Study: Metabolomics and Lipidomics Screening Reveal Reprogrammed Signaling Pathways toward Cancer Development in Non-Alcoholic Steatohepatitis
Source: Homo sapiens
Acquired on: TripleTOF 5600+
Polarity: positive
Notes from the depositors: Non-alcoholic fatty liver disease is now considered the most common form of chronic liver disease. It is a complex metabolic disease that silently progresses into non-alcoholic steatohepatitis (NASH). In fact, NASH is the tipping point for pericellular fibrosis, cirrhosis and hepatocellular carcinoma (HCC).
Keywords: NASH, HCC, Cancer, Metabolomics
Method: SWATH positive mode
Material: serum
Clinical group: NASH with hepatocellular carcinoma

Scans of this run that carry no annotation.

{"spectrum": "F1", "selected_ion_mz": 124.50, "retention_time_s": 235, "peaks": [[58.0646, 290], [59.0484, 139], [69.0689, 262], [70.0655, 115], [77.0373, 125], [86.0950, 999], [87.0985, 179], [91.0539, 267], [118.0854, 359], [119.0487, 129]]}

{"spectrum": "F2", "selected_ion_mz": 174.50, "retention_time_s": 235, "peaks": [[77.0385, 141], [91.0544, 471], [95.0499, 274], [107.0498, 119], [119.0492, 607], [123.0439, 615], [136.0753, 999], [137.0785, 141], [147.0437, 258], [165.0547, 535]]}

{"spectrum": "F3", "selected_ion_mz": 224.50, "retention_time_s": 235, "peaks": [[70.0646, 337], [142.0868, 336], [149.0230, 616], [159.0659, 263], [165.0570, 282], [204.0616, 783], [205.1572, 999], [206.1618, 309], [219.1723, 281], [220.1797, 296]]}

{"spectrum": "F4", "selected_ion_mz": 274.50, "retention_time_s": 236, "peaks": [[86.0965, 65], [121.0294, 44], [132.1026, 190], [137.0470, 60], [149.0242, 999], [150.0268, 143], [154.0855, 55], [205.0874, 74], [226.0461, 89], [235.2078, 43]]}

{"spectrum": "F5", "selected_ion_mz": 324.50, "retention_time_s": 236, "peaks": [[132.1013, 382], [136.0765, 472], [165.0558, 404], [176.0677, 410], [182.0824, 999], [192.0439, 182], [203.0547, 312], [204.0645, 566], [226.0462, 364], [242.0206, 232]]}

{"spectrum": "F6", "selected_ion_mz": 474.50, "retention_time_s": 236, "peaks": [[147.0630, 366], [221.0843, 359], [226.0431, 450], [341.0142, 999], [342.0191, 448], [343.0181, 289], [429.0888, 747], [430.0901, 248], [445.1187, 728], [447.1237, 287]]}

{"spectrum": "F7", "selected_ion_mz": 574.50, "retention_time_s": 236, "peaks": [[176.0690, 658], [221.0854, 456], [223.0831, 324], [226.0489, 999], [242.0188, 697], [257.9934, 636], [285.2389, 385], [551.2265, 297], [563.5854, 421], [569.4852, 483]]}

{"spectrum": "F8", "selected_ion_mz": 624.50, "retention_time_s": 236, "peaks": [[221.0891, 135], [242.0211, 149], [267.0023, 99], [281.0555, 142], [355.0714, 591], [356.0746, 248], [357.0697, 102], [610.1884, 999], [611.1894, 464], [612.1856, 484]]}

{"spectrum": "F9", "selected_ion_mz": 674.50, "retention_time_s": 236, "peaks": [[207.0376, 440], [220.0350, 298], [221.0795, 300], [226.0471, 303], [242.0170, 450], [257.9892, 477], [429.0916, 999], [431.0845, 327], [622.1374, 346], [656.9082, 336]]}

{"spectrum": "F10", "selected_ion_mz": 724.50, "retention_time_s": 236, "peaks": [[220.0325, 778], [242.0117, 999], [257.9886, 562], [429.0965, 480], [453.0439, 575], [520.9673, 793], [701.2290, 716], [705.5587, 820], [712.4966, 779], [718.7300, 724]]}

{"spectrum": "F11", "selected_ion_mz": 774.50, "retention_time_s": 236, "peaks": [[220.0371, 282], [242.0192, 373], [257.9931, 279], [281.0481, 305], [562.9626, 272], [607.7421, 244], [758.2268, 707], [759.2208, 999], [760.2194, 342], [761.2422, 319]]}

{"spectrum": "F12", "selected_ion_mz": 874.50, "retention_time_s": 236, "peaks": [[242.0209, 514], [552.5199, 345], [579.5458, 470], [580.5453, 351], [850.8115, 283], [852.7758, 284], [852.8448, 322], [854.8640, 999], [855.7288, 284], [864.7833, 357]]}

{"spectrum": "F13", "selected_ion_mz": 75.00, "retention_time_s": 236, "peaks": [[53.0023, 241], [56.0501, 108], [57.0590, 96], [59.0502, 999], [60.0448, 428], [61.0341, 310], [65.0403, 141], [69.0436, 248], [69.0707, 70], [70.0657, 74]]}

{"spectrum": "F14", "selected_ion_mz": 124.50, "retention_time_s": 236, "peaks": [[58.0650, 179], [59.0489, 144], [65.0380, 152], [69.0692, 269], [73.0644, 116], [77.0372, 93], [86.0950, 999], [91.0532, 318], [118.0862, 275], [119.0449, 106]]}

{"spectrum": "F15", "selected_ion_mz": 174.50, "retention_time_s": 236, "peaks": [[77.0371, 159], [91.0525, 532], [95.0479, 236], [119.0487, 582], [123.0435, 634], [136.0748, 999], [137.0785, 182], [147.0441, 302], [165.0547, 588], [166.0583, 117]]}

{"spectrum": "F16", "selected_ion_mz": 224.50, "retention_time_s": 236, "peaks": [[142.0867, 184], [149.0227, 399], [165.0554, 203], [176.0641, 202], [202.1192, 173], [203.0520, 288], [204.0622, 699], [205.1581, 999], [219.1726, 282], [220.1819, 316]]}

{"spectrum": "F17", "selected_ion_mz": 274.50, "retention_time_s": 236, "peaks": [[86.0951, 86], [132.1003, 260], [137.0432, 59], [149.0218, 999], [150.0251, 167], [150.0747, 53], [154.0822, 76], [205.0846, 63], [226.0432, 146]]}

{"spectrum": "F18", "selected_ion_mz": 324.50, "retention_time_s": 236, "peaks": [[132.1013, 285], [136.0751, 499], [165.0547, 448], [176.0639, 420], [182.0802, 999], [197.9257, 244], [203.0532, 210], [204.0634, 369], [226.0458, 380], [242.0196, 271]]}

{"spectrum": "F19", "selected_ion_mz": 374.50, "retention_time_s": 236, "peaks": [[73.0472, 247], [182.0818, 310], [204.0637, 267], [226.0446, 317], [267.0003, 732], [267.9995, 313], [355.0716, 999], [356.0739, 363], [357.0672, 313], [371.1013, 410]]}

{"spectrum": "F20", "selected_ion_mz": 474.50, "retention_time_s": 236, "peaks": [[221.0854, 219], [226.0450, 336], [341.0182, 746], [369.1212, 272], [429.0901, 726], [430.0866, 313], [431.0908, 195], [445.1206, 999], [446.1207, 463], [447.1176, 241]]}

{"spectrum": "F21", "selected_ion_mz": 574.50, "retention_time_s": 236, "peaks": [[242.0174, 995], [295.1011, 292], [397.3099, 305], [409.2625, 273], [429.0978, 263], [504.0228, 265], [550.2317, 438], [551.2123, 436], [551.5063, 999], [552.3999, 318]]}

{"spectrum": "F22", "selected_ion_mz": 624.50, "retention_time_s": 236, "peaks": [[221.0824, 218], [242.0134, 166], [281.0483, 130], [355.0691, 678], [356.0699, 304], [357.0649, 146], [610.1770, 999], [611.1819, 515], [612.1810, 515], [613.1760, 150]]}

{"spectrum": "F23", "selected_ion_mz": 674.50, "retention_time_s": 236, "peaks": [[242.0172, 656], [257.9932, 569], [341.0288, 387], [355.0677, 764], [429.0900, 999], [430.0902, 420], [431.0840, 343], [547.0101, 317], [579.5408, 359], [667.5856, 408]]}

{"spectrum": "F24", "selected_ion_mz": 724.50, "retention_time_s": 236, "peaks": [[112.8971, 588], [242.0222, 821], [257.9952, 607], [439.3683, 732], [487.0806, 999], [563.8668, 592], [702.6383, 926], [714.5399, 667], [715.1894, 667], [721.1905, 742]]}

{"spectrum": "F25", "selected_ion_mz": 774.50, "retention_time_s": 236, "peaks": [[220.0404, 347], [242.0193, 269], [257.9930, 417], [481.3808, 301], [495.4136, 231], [579.5397, 289], [758.2190, 929], [759.2244, 999], [760.2227, 737], [761.2377, 428]]}

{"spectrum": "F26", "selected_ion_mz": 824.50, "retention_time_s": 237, "peaks": [[242.0198, 593], [257.9948, 732], [503.0381, 361], [576.5122, 349], [579.5340, 530], [815.4898, 377], [818.7327, 999], [819.6343, 882], [821.9645, 918], [822.9730, 334]]}

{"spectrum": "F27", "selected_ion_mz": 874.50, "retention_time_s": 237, "peaks": [[112.8939, 197], [242.0191, 330], [551.5121, 390], [577.5217, 798], [579.5238, 999], [593.5190, 474], [603.5247, 294], [850.7413, 243], [859.3499, 215], [861.1097, 326]]}

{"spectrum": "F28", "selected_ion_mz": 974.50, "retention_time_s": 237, "peaks": [[242.0210, 864], [257.9957, 595], [796.8661, 983], [819.7836, 527], [846.8354, 536], [942.2159, 565], [959.7664, 999], [960.6942, 999], [968.6815, 430], [972.8307, 575]]}

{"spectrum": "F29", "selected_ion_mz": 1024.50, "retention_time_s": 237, "peaks": [[728.8463, 563], [1002.6480, 747], [1002.8525, 660], [1003.1149, 374], [1004.2782, 375], [1013.3408, 502], [1013.8873, 376], [1015.0337, 581], [1017.7641, 582], [1020.7217, 999]]}

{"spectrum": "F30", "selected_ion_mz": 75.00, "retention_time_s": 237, "peaks": [[51.0208, 61], [53.0018, 187], [56.0487, 80], [57.0586, 65], [59.0499, 999], [60.0446, 278], [61.0305, 175], [65.0377, 84], [69.0450, 155], [70.0664, 81]]}
